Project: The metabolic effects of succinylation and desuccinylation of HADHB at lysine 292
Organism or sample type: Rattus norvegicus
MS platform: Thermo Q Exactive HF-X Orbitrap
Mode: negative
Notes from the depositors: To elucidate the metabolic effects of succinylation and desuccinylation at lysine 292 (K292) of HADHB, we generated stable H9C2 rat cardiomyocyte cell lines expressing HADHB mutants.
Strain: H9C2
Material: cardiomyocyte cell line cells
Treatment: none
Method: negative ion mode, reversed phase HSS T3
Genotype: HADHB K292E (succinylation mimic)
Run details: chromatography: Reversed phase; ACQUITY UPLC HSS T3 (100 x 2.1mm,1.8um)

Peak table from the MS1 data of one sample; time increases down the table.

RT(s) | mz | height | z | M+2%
463 | 179.0551 | 5.5e5 | - | -
463 | 477.0277 | 5.3e5 | - | -
463 | 141.0161 | 5.3e5 | - | -
464 | 384.3120 | 1.6e6 | - | -
464 | 376.2552 | 4.5e5 | - | -
465 | 719.1475 | 2.3e6 | 1 | 75
465 | 92.9999 | 1.4e6 | - | -
465 | 687.2442 | 8.8e5 | - | -
465 | 250.1440 | 7.5e5 | - | -
465 | 381.2447 | 5.9e5 | - | -
465 | 402.2999 | 5.4e5 | - | -
465 | 790.5481 | 5.2e5 | - | -
465 | 445.0631 | 5.1e5 | - | -
466 | 149.0083 | 5.4e6 | - | -
466 | 91.0207 | 4.8e6 | - | -
466 | 314.0776 | 4.0e6 | - | -
466 | 335.1533 | 3.2e6 | 1 | 10
466 | 297.0470 | 3.1e6 | 1 | -
466 | 307.1206 | 2.8e6 | 1 | -
466 | 315.0743 | 2.4e6 | 1 | -
466 | 387.1620 | 2.4e6 | 1 | 46
466 | 166.0391 | 2.2e6 | 1 | -
466 | 167.0369 | 2.1e6 | - | -
466 | 339.3253 | 1.9e6 | 1 | -
466 | 571.1117 | 1.6e6 | - | -
466 | 225.0615 | 1.1e6 | - | -
466 | 572.1094 | 1.1e6 | - | -
466 | 723.1389 | 6.0e5 | - | -
466 | 353.3044 | 5.4e5 | - | -
466 | 150.0079 | 5.0e5 | - | -
466 | 481.3291 | 1.3e6 | 1 | -
466 | 573.1101 | 1.2e6 | - | -
466 | 435.0601 | 1.1e6 | 1 | -
466 | 329.2318 | 1.0e6 | - | -
467 | 281.2384 | 7.8e5 | - | -
468 | 83.0238 | 5.8e6 | - | -
468 | 119.0337 | 5.3e6 | - | -
468 | 131.0350 | 4.9e6 | - | -
468 | 145.0505 | 4.4e6 | - | -
468 | 84.0078 | 3.6e6 | - | -
468 | 90.0086 | 3.0e6 | - | -
468 | 92.0242 | 1.8e6 | - | -
468 | 157.0508 | 1.5e6 | - | -
468 | 116.0241 | 1.4e6 | - | -
468 | 101.0232 | 1.1e6 | - | -
468 | 115.0390 | 9.9e5 | - | -
468 | 135.0299 | 9.2e5 | - | -
468 | 414.2675 | 8.6e5 | - | -
468 | 341.3072 | 8.4e5 | - | -
468 | 107.0240 | 8.1e5 | - | -
468 | 109.0396 | 8.0e5 | - | -
468 | 94.0036 | 6.3e5 | - | -
468 | 583.0387 | 5.8e5 | - | -
469 | 365.3412 | 1.4e6 | 1 | -
469 | 313.2370 | 1.4e6 | - | -
469 | 467.0321 | 1.2e6 | - | -
469 | 381.3361 | 9.8e5 | - | -
469 | 368.3166 | 9.1e5 | - | -
469 | 157.1220 | 7.3e5 | - | -
469 | 293.2476 | 1.3e6 | 1 | -
469 | 242.1760 | 1.3e6 | - | -
470 | 340.2863 | 1.9e6 | - | -
470 | 233.1535 | 5.7e5 | - | -
470 | 295.2634 | 5.7e5 | - | -
471 | 107.0432 | 1.8e6 | - | -
471 | 304.2347 | 1.1e6 | - | -
471 | 571.4940 | 7.1e5 | - | -
471 | 383.3514 | 4.8e5 | - | -
472 | 422.2229 | 2.7e6 | 1 | -
472 | 313.2746 | 1.6e6 | - | -
472 | 601.4091 | 6.8e5 | - | -
472 | 301.2377 | 6.7e5 | - | -
473 | 323.2581 | 3.0e6 | 1 | -
473 | 339.2518 | 6.7e5 | - | -
473 | 354.2467 | 6.5e5 | - | -
473 | 448.2735 | 6.5e5 | - | -
473 | 163.0612 | 5.1e5 | - | -
473 | 296.2299 | 4.5e5 | - | -
473 | 390.2678 | 5.4e6 | - | -
473 | 337.3114 | 3.7e6 | 1 | -
473 | 269.2114 | 3.4e6 | 1 | -
473 | 339.2889 | 3.0e6 | - | -
473 | 309.2430 | 2.4e6 | - | -
473 | 509.2873 | 2.3e6 | - | -
473 | 721.1289 | 1.2e6 | - | -
473 | 723.1285 | 9.6e5 | - | -
473 | 463.2830 | 8.9e5 | - | -
473 | 375.2571 | 7.5e5 | - | -
473 | 767.5465 | 6.8e5 | - | -
474 | 315.2526 | 3.3e6 | 1 | -
474 | 355.1581 | 2.7e6 | 1 | -
474 | 446.3310 | 2.6e6 | - | -
474 | 474.3608 | 1.8e6 | 1 | -
474 | 442.2622 | 1.2e6 | - | -
474 | 254.1670 | 1.1e6 | - | -
474 | 256.3043 | 9.7e5 | - | -
474 | 362.2819 | 9.2e5 | - | -
474 | 293.2059 | 8.9e5 | - | -
474 | 428.2839 | 8.5e5 | - | -
474 | 370.2999 | 6.8e5 | - | -
